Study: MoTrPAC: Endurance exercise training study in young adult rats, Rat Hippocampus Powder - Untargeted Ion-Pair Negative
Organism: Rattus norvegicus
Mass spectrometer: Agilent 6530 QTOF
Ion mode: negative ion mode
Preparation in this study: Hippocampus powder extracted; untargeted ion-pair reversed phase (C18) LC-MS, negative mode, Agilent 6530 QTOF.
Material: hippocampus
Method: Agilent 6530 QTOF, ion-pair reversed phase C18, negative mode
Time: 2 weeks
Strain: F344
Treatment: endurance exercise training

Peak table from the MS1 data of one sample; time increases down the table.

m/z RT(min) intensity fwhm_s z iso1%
725.041 13.47 2.6e3 23 1 55
805.045 13.47 2.5e3 31 - -
877.057 13.47 2.0e3 19 - -
458.239 13.47 1.9e3 7 - -
641.032 13.47 1.8e3 23 - -
639.025 13.47 1.7e3 26 - -
822.052 13.47 1.5e3 15 - -
658.033 13.47 1.4e3 16 - -
644.048 13.47 1.3e3 4 - -
918.058 13.47 1.2e3 27 - -
665.035 13.49 3.1e3 36 - -
773.044 13.49 2.8e3 47 1 49
745.037 13.49 2.8e3 46 - -
825.049 13.49 2.5e3 41 - -
677.037 13.49 2.5e3 41 - -
829.050 13.49 2.4e3 42 - -
811.047 13.49 2.3e3 19 - -
647.035 13.49 2.1e3 30 1 50
587.017 13.49 1.8e3 25 - -
635.031 13.49 1.8e3 8 - -
879.061 13.49 1.8e3 16 - -
716.041 13.49 1.7e3 18 - -
901.053 13.49 1.6e3 21 - -
597.028 13.49 1.6e3 8 - -
862.066 13.49 1.5e3 10 - -
603.028 13.49 1.5e3 17 - -
748.048 13.49 1.5e3 21 - -
611.017 13.49 1.3e3 11 - -
511.018 13.49 1.3e3 29 - -
638.028 13.49 1.2e3 18 - -
947.056 13.49 1.1e3 15 - -
474.981 13.49 1.1e3 12 - -
939.055 13.49 1.1e3 20 - -
776.044 13.49 1.1e3 9 - -
563.017 13.49 1.0e3 17 - -
817.049 13.51 2.8e3 41 - -
807.046 13.51 2.8e3 18 - -
683.030 13.51 2.6e3 27 - -
697.033 13.51 2.6e3 33 1 54
815.044 13.51 2.6e3 28 - -
675.033 13.51 2.5e3 46 - -
731.037 13.51 2.5e3 46 - -
847.062 13.51 2.3e3 23 - -
845.052 13.51 2.3e3 31 - -
855.046 13.51 2.1e3 13 - -
316.921 13.51 2.1e3 31 - -
853.052 13.51 2.0e3 17 - -
834.055 13.51 1.5e3 19 - -
710.039 13.51 1.5e3 12 - -
623.027 13.51 1.5e3 12 - -
718.041 13.51 1.5e3 38 - -
927.056 13.51 1.4e3 38 - -
864.063 13.51 1.2e3 9 - -
908.065 13.51 1.1e3 19 - -
755.042 13.52 2.7e3 47 - -
707.036 13.52 2.5e3 42 1 69
671.040 13.52 2.2e3 34 - -
619.026 13.52 2.1e3 41 1 50
843.065 13.52 1.7e3 8 - -
607.030 13.52 1.7e3 21 - -
734.047 13.52 1.6e3 24 - -
931.053 13.52 1.5e3 37 - -
696.026 13.52 1.5e3 15 - -
640.039 13.52 1.3e3 6 - -
732.055 13.52 1.1e3 10 - -
673.032 13.54 2.9e3 30 - -
701.035 13.54 2.7e3 30 1 54
727.033 13.54 2.6e3 40 - -
651.030 13.54 2.5e3 47 - -
813.057 13.54 2.3e3 7 - -
705.038 13.54 2.3e3 54 - -
711.037 13.54 2.3e3 44 1 72
797.051 13.54 2.3e3 24 - -
767.045 13.54 2.2e3 26 - -
843.053 13.54 2.2e3 48 - -
855.057 13.54 2.1e3 27 - -
883.058 13.54 2.0e3 40 - -
881.055 13.54 2.0e3 23 - -
663.031 13.54 1.9e3 16 - -
631.024 13.54 1.9e3 21 - -
720.031 13.54 1.5e3 16 - -
949.065 13.54 1.5e3 19 - -
722.037 13.54 1.5e3 22 - -
896.073 13.54 1.4e3 14 - -
664.035 13.54 1.4e3 36 - -
850.058 13.54 1.4e3 6 - -
599.014 13.54 1.4e3 12 - -
646.035 13.54 1.1e3 35 - -
660.043 13.54 1.1e3 17 - -
904.081 13.54 1.1e3 8 - -
916.076 13.54 1.1e3 13 - -
765.042 13.56 3.3e3 38 - -
771.047 13.56 3.3e3 23 - -
797.043 13.56 3.1e3 38 - -
743.041 13.56 2.9e3 21 - -
761.043 13.56 2.7e3 39 - -
739.040 13.56 2.7e3 54 - -
823.049 13.56 2.7e3 43 - -
693.037 13.56 2.6e3 46 - -
769.048 13.56 2.6e3 18 - -
